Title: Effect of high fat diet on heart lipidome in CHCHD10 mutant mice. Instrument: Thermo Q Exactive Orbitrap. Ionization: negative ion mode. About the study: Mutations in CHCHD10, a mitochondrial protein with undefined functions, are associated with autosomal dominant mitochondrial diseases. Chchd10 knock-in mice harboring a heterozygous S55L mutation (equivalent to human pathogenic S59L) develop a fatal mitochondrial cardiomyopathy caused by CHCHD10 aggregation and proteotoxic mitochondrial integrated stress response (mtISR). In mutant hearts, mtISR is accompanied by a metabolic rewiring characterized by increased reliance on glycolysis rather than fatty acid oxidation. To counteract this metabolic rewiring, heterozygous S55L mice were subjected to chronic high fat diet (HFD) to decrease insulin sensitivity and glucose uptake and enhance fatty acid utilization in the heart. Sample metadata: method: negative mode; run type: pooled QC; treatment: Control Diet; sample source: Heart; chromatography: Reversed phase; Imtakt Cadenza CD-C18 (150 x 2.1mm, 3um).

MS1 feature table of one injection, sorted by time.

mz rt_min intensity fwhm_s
849.6631 21.71 1.9e6 11
652.5892 21.95 1.3e7 8
669.5793 21.95 7.0e6 8
642.5604 21.95 2.6e6 7
695.5946 21.99 4.3e6 9
678.6043 22.01 1.0e7 8
856.6889 22.01 2.6e6 7
668.5759 22.01 1.9e6 10
873.7101 22.02 1.6e6 9
751.5667 22.02 1.2e6 7
705.5767 22.02 1.0e6 6
637.5893 22.05 3.5e7 7
654.5791 22.05 1.4e7 10
627.5606 22.05 3.9e6 10
1009.7486 22.11 3.5e6 8
709.6100 22.18 1.7e7 6
682.5915 22.18 7.6e6 6
692.6198 22.22 2.6e7 12
1493.9484 22.24 2.2e6 11
683.5944 22.26 1.6e7 10
656.5759 22.26 6.2e6 9
666.6046 22.27 5.2e7 8
620.5963 22.27 1.0e6 8
1543.9638 22.28 9.2e6 9
1565.9489 22.30 1.1e6 9
1419.9331 22.35 1.5e6 8
1420.9368 22.37 1.3e6 9
1519.9606 22.39 2.7e6 12
1445.9486 22.41 1.2e7 10
1469.9484 22.41 6.0e6 7
1495.9631 22.44 7.0e7 9
1517.9440 22.44 1.6e6 9
1545.9771 22.52 3.7e6 7
697.6097 22.52 1.6e6 5
680.6195 22.54 2.5e7 6
1521.9775 22.54 9.2e6 7
1471.9623 22.55 1.6e7 7
1395.9320 22.55 4.2e6 6
1421.9488 22.56 2.7e7 8
1447.9635 22.61 2.8e8 10
665.6201 22.61 1.3e6 8
723.4787 22.62 5.9e6 7
831.4583 22.64 1.3e6 7
1448.8192 22.64 1.2e6 10
1105.1906 22.64 1.2e6 6
736.4866 22.69 1.1e6 9
1473.9780 22.71 5.1e7 10
1497.9775 22.71 2.9e7 10
694.6351 22.75 2.4e7 7
1499.9872 22.75 1.7e7 12
1523.9928 22.75 5.1e6 9
1435.9655 22.75 1.8e6 7
1398.9514 22.79 1.8e6 9
1423.9641 22.82 1.2e7 9
1397.9476 22.82 2.2e6 9
1449.9786 22.83 1.5e8 11
724.9880 22.83 1.7e6 9
724.4861 22.86 1.8e6 9
1475.9923 22.92 2.9e7 12
1502.0037 22.95 6.6e6 15
1527.0123 22.95 1.9e6 10
708.6510 22.95 1.1e6 7
692.0010 22.95 9.4e5 314
693.9978 22.96 9.7e5 311
1463.9946 22.96 9.4e5 9
692.9970 22.99 1.8e6 314
1452.9973 23.07 4.6e7 11
1478.0047 23.07 1.7e7 21
1425.9795 23.07 8.3e6 11
1399.9631 23.07 1.4e6 13
1483.9986 23.10 9.7e5 9
1504.0186 23.12 2.6e6 19
1455.0094 23.21 8.5e6 22
1427.9956 23.21 6.5e6 11
1401.9795 23.23 2.3e6 10
1481.0278 23.28 3.4e6 12
1403.9952 23.40 2.8e6 11
1406.0035 23.43 1.1e6 12
1457.0261 23.43 1.3e6 24
1431.0144 23.43 1.3e6 13
850.5618 24.98 9.8e5 2
588.8986 27.41 1.2e6 6
520.9107 27.42 1.2e6 7
452.9234 27.42 9.9e5 7
316.9481 27.44 9.5e5 8
